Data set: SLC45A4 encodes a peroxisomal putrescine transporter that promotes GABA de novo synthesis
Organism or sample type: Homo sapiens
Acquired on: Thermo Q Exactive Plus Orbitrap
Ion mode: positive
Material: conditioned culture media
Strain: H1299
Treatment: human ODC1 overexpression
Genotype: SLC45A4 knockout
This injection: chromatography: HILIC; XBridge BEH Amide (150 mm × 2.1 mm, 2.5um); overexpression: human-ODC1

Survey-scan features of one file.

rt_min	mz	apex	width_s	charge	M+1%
6.23	322.970	1.3e5	10	-	-
6.23	690.967	1.1e5	4	-	-
6.23	951.966	1.1e5	2	-	-
6.23	128.907	1.1e5	16	-	-
6.23	555.000	1.1e5	3	-	-
6.23	522.951	1.1e5	5	-	-
6.24	728.915	2.8e5	2	-	-
6.24	569.969	2.2e5	5	-	-
6.24	633.941	2.1e5	5	-	-
6.24	625.944	2.1e5	6	-	-
6.24	256.987	2.1e5	10	-	-
6.24	727.929	2.0e5	4	-	-
6.24	350.792	2.0e5	5	-	-
6.24	492.908	1.8e5	7	-	-
6.24	564.910	1.7e5	7	-	-
6.24	284.994	1.6e5	12	-	-
6.24	682.972	1.4e5	2	-	-
6.24	526.933	1.0e5	8	-	-
6.24	788.936	2.9e5	5	-	-
6.24	779.917	2.5e5	8	-	-
6.24	604.434	2.0e5	8	-	-
6.24	952.942	2.0e5	10	-	-
6.24	750.896	1.6e5	10	-	-
6.24	287.146	1.2e5	8	-	-
6.25	269.142	2.9e5	2	-	-
6.25	271.973	2.8e5	11	-	-
6.25	615.912	2.7e5	10	-	-
6.25	820.919	2.4e5	9	-	-
6.25	289.126	2.0e5	16	-	-
6.25	809.940	1.8e5	8	-	-
6.25	481.917	1.5e5	5	-	-
6.25	351.214	1.4e5	4	-	-
6.25	872.918	1.4e5	6	-	-
6.25	469.936	1.1e5	5	-	-
6.26	526.964	3.0e5	14	-	-
6.26	810.917	2.1e5	10	-	-
6.26	586.891	1.9e5	5	-	-
6.26	427.991	1.1e5	6	-	-
6.26	520.920	1.0e5	3	-	-
6.26	277.089	2.5e5	2	-	-
6.26	604.923	2.3e5	3	-	-
6.26	156.042	1.7e5	2	-	-
6.26	437.236	1.6e5	14	-	-
6.26	708.913	1.4e5	13	-	-
6.26	317.209	1.2e5	8	-	-
6.27	363.961	1.4e5	7	-	-
6.27	169.980	1.2e5	8	-	-
6.27	191.115	1.2e5	5	-	-
6.27	790.916	1.2e5	6	-	-
6.27	519.969	1.1e5	5	-	-
6.27	493.013	1.0e5	4	-	-
6.27	304.008	1.0e5	9	-	-
6.27	710.891	1.0e5	5	-	-
6.27	172.058	1.8e5	6	-	-
6.27	133.080	1.5e5	2	-	-
6.27	300.114	1.0e5	2	-	-
6.28	176.055	2.9e5	4	-	-
6.28	522.925	2.3e5	6	-	-
6.28	177.038	1.5e5	5	-	-
6.28	648.892	1.1e5	5	-	-
6.28	532.952	1.1e5	5	-	-
6.28	237.968	1.1e5	14	-	-
6.28	306.160	1.1e5	4	-	-
6.28	792.891	1.1e5	3	-	-
6.28	360.924	9.4e4	6	-	-
6.28	301.141	8.4e4	6	-	-
6.28	602.923	8.1e4	2	-	-
6.28	393.298	2.5e5	8	-	-
6.28	438.917	1.6e5	7	-	-
6.28	242.100	1.5e5	9	-	-
6.28	399.178	1.2e5	2	-	-
6.28	385.210	1.0e5	6	-	-
6.28	175.009	1.0e5	3	-	-
6.28	487.189	7.2e4	5	-	-
6.29	438.943	2.2e5	9	-	-
6.29	626.909	2.1e5	11	-	-
6.29	321.950	2.1e5	17	-	-
6.29	465.208	1.8e5	18	-	-
6.29	241.116	1.8e5	10	-	-
6.29	144.928	1.7e5	17	-	-
6.29	377.178	7.6e4	8	-	-
6.29	187.094	7.4e4	7	-	-
6.29	281.957	1.3e5	6	-	-
6.29	422.885	1.1e5	8	-	-
6.29	243.121	1.1e5	7	-	-
6.29	504.888	1.1e5	4	-	-
6.29	157.084	1.0e5	12	-	-
6.29	630.868	8.6e4	7	-	-
6.30	177.135	2.6e5	4	-	-
6.30	482.906	1.9e5	7	-	-
6.30	544.907	1.9e5	6	-	-
6.30	628.887	1.5e5	5	-	-
6.30	197.090	1.3e5	6	-	-
6.30	285.142	1.2e5	11	-	-
6.30	269.209	8.6e4	6	-	-
6.30	308.933	7.8e4	3	-	-
6.30	389.230	7.7e4	2	-	-
6.30	245.100	3.1e5	16	-	-
6.30	462.904	2.2e5	6	-	-
6.30	313.235	1.2e5	10	-	-
6.30	484.885	1.0e5	7	-	-
6.31	546.886	1.5e5	8	-	-
6.31	464.884	1.1e5	7	-	-
6.31	486.865	9.2e4	8	-	-
6.31	632.928	8.7e4	3	-	-
6.31	227.187	8.6e4	5	-	-
6.31	501.974	7.7e4	4	-	-
6.31	442.927	7.0e4	2	-	-
6.31	199.094	6.4e4	5	-	-
6.31	249.002	6.2e4	3	-	-
6.31	405.186	5.9e4	4	-	-
6.31	171.063	2.7e5	4	-	-
6.31	286.126	1.2e5	10	-	-
6.31	262.113	9.1e4	6	-	-
6.31	228.121	8.9e4	5	-	-
6.31	329.168	8.4e4	7	-	-
6.31	240.981	6.4e4	7	-	-
6.31	205.058	5.7e4	2	-	-
6.32	400.904	2.0e5	9	-	-
6.32	356.914	1.7e5	5	-	-
6.32	212.936	1.4e5	10	-	-
6.32	245.136	1.2e5	9	-	-
6.32	213.110	7.9e4	6	-	-
6.32	274.171	6.1e4	5	-	-
6.32	524.904	2.0e5	7	-	-
6.32	323.929	8.5e4	11	-	-
6.32	316.934	7.9e4	5	-	-
6.32	129.052	6.1e4	6	-	-
6.32	692.868	6.0e4	2	-	-
6.32	263.997	4.9e4	3	-	-
6.33	252.929	1.5e5	8	-	-
6.33	333.188	7.4e4	9	-	-
6.33	221.140	5.6e4	3	-	-
6.33	215.089	2.9e5	7	-	-
6.33	239.089	2.5e5	16	-	-
6.33	302.974	1.8e5	12	-	-
6.33	209.261	1.8e5	22	-	-
6.33	402.883	1.8e5	7	-	-
6.33	548.866	1.0e5	7	-	-
6.33	315.178	8.2e4	6	-	-
6.33	577.872	7.8e4	7	-	-
6.33	268.915	5.7e4	2	-	-
6.34	340.882	1.6e5	7	-	-
6.34	323.003	8.0e4	7	-	-
6.34	208.939	6.5e4	7	-	-
6.34	257.136	5.2e4	5	-	-
6.34	358.919	1.6e5	8	-	-
6.34	259.115	1.3e5	11	-	-
6.34	223.009	8.6e4	15	-	-
6.34	570.847	6.8e4	5	-	-
6.34	217.973	6.7e4	12	-	-
6.34	328.893	5.9e4	8	-	-
6.34	716.829	5.8e4	2	-	-
6.34	465.267	5.7e4	4	-	-
6.34	597.859	4.7e4	2	-	-
6.35	274.936	1.7e5	8	-	-
6.35	526.884	1.4e5	8	-	-
6.35	198.951	1.1e5	11	-	-
6.35	248.170	7.0e4	21	-	-
6.35	424.865	6.3e4	6	-	-
6.35	253.924	5.9e4	10	-	-
6.35	319.896	5.2e4	4	-	-
6.35	207.237	4.9e4	12	-	-
6.36	241.973	2.7e5	16	-	-
6.36	295.957	6.6e4	4	-	-
6.36	185.889	5.1e4	15	-	-
6.36	151.197	4.9e4	20	-	-
6.36	152.203	1.6e5	26	-	-
6.36	129.139	1.2e5	22	-	-
6.36	290.853	1.0e5	12	-	-
6.36	243.971	5.4e4	3	-	-
6.36	611.943	5.4e4	2	-	-
6.36	279.939	4.8e4	9	-	-
6.36	185.165	4.6e4	2	-	-
6.37	591.938	1.9e5	5	1	33
6.37	239.947	9.6e4	12	-	-
6.37	617.887	9.4e4	9	-	-
6.37	372.856	5.2e4	4	-	-
6.37	155.964	1.8e5	17	-	-
6.37	215.978	1.7e5	25	-	-
6.37	100.051	7.3e4	31	-	-
6.37	352.854	6.5e4	7	-	-
6.37	180.087	5.1e4	4	-	-
6.38	161.165	5.5e4	45	-	-
6.38	363.163	4.9e4	6	-	-
6.38	286.943	7.3e4	10	-	-
6.38	345.911	5.9e4	9	-	-
6.39	268.871	5.4e4	12	-	-
6.40	319.137	1.2e5	10	-	-
6.40	612.943	4.8e4	3	-	-
6.40	224.882	1.7e5	17	-	-
6.40	330.872	5.4e4	12	-	-
6.41	104.959	1.1e5	4	-	-
6.43	181.170	1.4e5	25	-	-
6.43	275.110	1.7e5	19	-	-
6.45	112.113	8.0e4	24	-	-
6.47	160.181	5.3e4	23	-	-
6.48	180.087	4.6e4	16	-	-
6.50	155.082	6.9e4	13	-	-
6.53	284.814	6.9e4	35	-	-
6.54	216.028	6.6e4	25	-	-
6.54	163.907	5.8e4	67	-	-
6.54	284.186	4.8e4	4	-	-
6.55	302.825	5.3e4	16	-	-
6.56	177.143	5.0e4	14	-	-
6.58	203.934	1.8e5	66	-	-
6.58	401.208	1.2e5	17	-	-
6.59	247.885	6.3e4	30	-	-
6.60	420.280	5.1e4	10	-	-
6.60	95.078	4.8e4	7	-	-
6.63	419.276	2.4e5	14	-	-
6.63	335.182	5.1e4	19	-	-
6.65	135.048	1.5e5	8	-	-
6.65	144.102	1.2e5	30	-	-
6.65	114.067	4.7e4	20	-	-
6.67	82.053	5.5e4	186	-	-
6.69	111.017	4.8e4	16	-	-
6.70	584.357	5.0e4	7	-	-
6.71	610.933	7.9e4	7	-	-
6.71	183.062	4.7e4	28	-	-
6.71	389.258	4.5e4	27	-	-
6.72	201.997	7.4e4	34	-	-
6.72	178.994	5.7e4	36	-	-
6.72	121.072	5.4e4	8	-	-
6.72	183.010	5.1e4	39	-	-
6.74	98.072	7.4e4	460	-	-
6.74	146.981	5.9e4	73	-	-
6.74	203.996	4.8e4	32	-	-
6.75	231.084	2.2e5	43	-	-
6.76	111.067	7.3e4	38	-	-
6.77	127.123	6.9e4	52	-	-
6.77	158.118	4.6e4	63	-	-
6.77	101.071	1.8e5	34	-	-
6.78	265.177	2.3e5	39	-	-
6.78	611.943	6.9e4	6	-	-
6.79	157.170	8.6e4	58	-	-
6.80	302.825	4.6e4	36	-	-
6.80	574.912	1.7e5	7	1	25
6.80	550.914	1.4e5	14	-	-
6.80	167.049	1.1e5	42	-	-
6.80	592.940	9.6e4	5	-	-
6.80	533.885	7.6e4	6	-	-
6.80	279.920	5.2e4	27	-	-
6.82	146.093	7.3e4	34	-	-
6.82	75.101	4.7e4	38	-	-
6.84	182.139	4.5e4	51	-	-
6.85	202.001	1.6e5	41	-	-
6.85	610.932	1.3e5	5	-	-
6.85	252.189	5.2e4	24	-	-
6.85	318.264	4.5e4	8	-	-
6.85	181.015	1.3e5	41	-	-
6.85	184.046	1.0e5	39	-	-
6.85	342.213	4.8e4	16	-	-
6.85	213.160	4.5e4	5	-	-
6.87	194.103	2.5e5	16	-	-
6.87	256.024	4.8e4	16	-	-
6.88	222.149	4.6e4	10	-	-
6.88	157.975	2.6e5	43	-	-
6.88	159.970	1.1e5	41	-	-
6.90	100.087	1.2e5	49	-	-
6.90	76.076	4.5e4	61	-	-
6.90	277.128	3.0e5	384	-	-
6.90	362.226	2.4e5	113	-	-
6.90	129.077	1.7e5	46	-	-
6.90	199.039	1.0e5	36	-	-
6.90	399.178	6.6e4	25	-	-
6.90	220.118	4.5e4	9	-	-
6.91	204.994	1.1e5	42	-	-
6.91	218.034	6.4e4	33	-	-
6.91	157.050	6.0e4	106	-	-
6.91	125.082	5.1e4	18	-	-
6.92	597.913	3.1e5	10	1	20
6.92	573.911	2.9e5	11	-	-
6.92	288.290	2.1e5	544	-	-
6.92	240.028	1.9e5	34	-	-
6.92	512.896	1.5e5	11	-	-
6.92	141.984	1.3e5	40	-	-
6.92	586.964	1.2e5	10	-	-
6.92	495.869	9.7e4	11	-	-
6.92	612.944	7.8e4	14	-	-
6.92	176.092	6.8e4	14	-	-
6.92	262.113	6.0e4	50	-	-
6.92	668.822	5.9e4	9	-	-
6.92	592.940	5.5e4	1	-	-
6.92	799.766	5.2e4	12	-	-
6.92	685.849	4.9e4	7	-	-
6.92	392.265	4.7e4	7	-	-
6.92	202.144	4.6e4	81	-	-
6.92	119.086	4.5e4	66	-	-
6.92	595.935	2.1e5	6	-	-
6.92	139.050	2.1e5	66	-	-
6.92	576.911	2.0e5	11	-	-
6.92	567.942	1.4e5	10	-	-
6.92	256.014	1.4e5	15	-	-
6.92	225.072	1.2e5	40	-	-
6.92	556.885	1.0e5	6	-	-
6.92	206.078	9.8e4	36	-	-
6.92	478.860	8.1e4	12	-	-
6.92	185.022	7.6e4	39	-	-
6.92	540.890	6.6e4	10	-	-
6.92	158.013	6.1e4	34	-	-
6.92	87.067	5.4e4	42	-	-
6.92	529.922	5.1e4	6	-	-
6.92	593.938	4.9e4	12	-	-
6.92	437.291	4.7e4	32	-	-
6.92	144.928	4.6e4	6	-	-
6.93	106.087	2.5e5	30	-	-
6.93	318.264	4.5e4	33	-	-
6.93	205.143	4.5e4	5	-	-
6.94	168.077	4.9e4	8	-	-
6.94	208.133	4.7e4	46	-	-
6.94	260.044	5.2e4	34	-	-
6.94	138.030	4.9e4	3	-	-
6.94	89.054	4.9e4	37	-	-
6.95	164.030	8.2e4	19	-	-
6.95	187.058	2.7e5	14	-	-
6.95	182.103	1.0e5	15	-	-
6.96	160.097	5.6e4	45	-	-
6.96	317.209	5.0e4	35	-	-
6.97	406.280	1.1e5	17	-	-
6.97	242.023	8.2e4	31	-	-
6.97	126.067	5.0e4	48	-	-
6.97	115.062	1.1e5	44	-	-
6.97	592.940	5.6e4	2	-	-
6.97	174.113	5.5e4	55	-	-
6.97	117.030	5.2e4	67	-	-
6.97	533.885	5.1e4	5	-	-
6.98	102.055	3.0e5	30	-	-
6.98	284.186	6.0e4	102	-	-
6.98	540.330	5.4e4	56	-	-
6.98	197.122	5.3e4	65	-	-
6.99	245.113	1.2e5	8	-	-
6.99	74.061	1.1e5	27	-	-
6.99	197.090	7.2e4	40	-	-
6.99	141.066	6.6e4	53	-	-
6.99	322.186	5.7e4	61	-	-
6.99	227.992	1.6e5	10	-	-
6.99	229.987	5.8e4	9	-	-
6.99	210.019	5.2e4	7	-	-
7.00	250.995	5.9e4	32	-	-
7.00	165.076	5.5e4	8	-	-
7.02	168.063	4.6e4	5	-	-
7.02	149.060	1.8e5	141	-	-
7.02	128.071	4.5e4	15	-	-
7.05	181.134	4.7e4	54	-	-
7.08	130.061	1.1e5	37	-	-
7.08	274.274	7.9e4	387	-	-
7.08	113.035	5.4e4	55	-	-
7.08	205.033	4.7e4	30	-	-
7.11	591.938	1.9e5	3	1	23
7.11	610.932	6.9e4	3	-	-
7.11	550.912	5.7e4	3	-	-
7.11	284.814	5.5e4	27	-	-
7.12	178.023	5.8e4	37	-	-
7.14	76.040	8.5e4	14	-	-
7.16	369.076	9.0e4	6	-	-
7.16	347.094	1.9e5	7	-	-
7.16	234.170	1.3e5	40	-	-
7.20	254.005	1.6e5	32	-	-
7.21	226.034	5.4e4	33	-	-
7.21	158.067	4.9e4	39	-	-
7.23	269.016	1.4e5	31	-	-
7.23	232.023	6.2e4	30	-	-
7.23	163.983	4.9e4	25	-	-
7.26	186.113	4.9e4	52	-	-
7.26	230.989	1.1e5	33	-	-
7.26	180.049	5.0e4	22	-	-
7.27	208.935	5.7e4	29	-	-
7.29	232.047	4.5e4	23	-	-
7.29	214.983	5.2e4	22	-	-
7.30	249.050	1.3e5	31	-	-
7.30	247.034	8.9e4	28	-	-
7.30	287.100	5.4e4	81	-	-
7.30	360.150	2.2e5	8	-	-
7.32	207.018	6.1e4	34	-	-
7.33	591.938	8.8e4	5	-	-
7.33	574.912	6.4e4	5	-	-
7.34	610.933	5.0e4	4	-	-
7.34	138.066	4.6e4	98	-	-
7.35	227.068	1.3e5	110	-	-
7.40	225.052	1.5e5	107	-	-
7.40	264.061	8.2e4	30	-	-
7.46	207.159	5.6e4	506	-	-
7.46	289.293	5.1e4	27	-	-
7.48	130.159	1.2e5	398	-	-
7.48	564.360	5.3e4	45	-	-
7.48	481.317	5.2e4	7	-	-
7.48	680.444	4.9e4	13	-	-
7.48	610.933	5.8e4	3	-	-
7.49	246.976	6.1e4	16	-	-
7.49	278.132	5.2e4	33	-	-
7.49	342.239	4.9e4	28	-	-
7.49	514.978	4.7e4	10	-	-
7.49	459.304	6.4e4	37	-	-
7.49	558.942	5.7e4	11	-	-
7.49	342.213	5.5e4	47	-	-
7.49	226.165	4.6e4	10	-	-
7.50	401.207	1.7e5	124	1	23
7.50	330.958	8.2e4	22	-	-
7.50	335.182	7.8e4	128	-	-
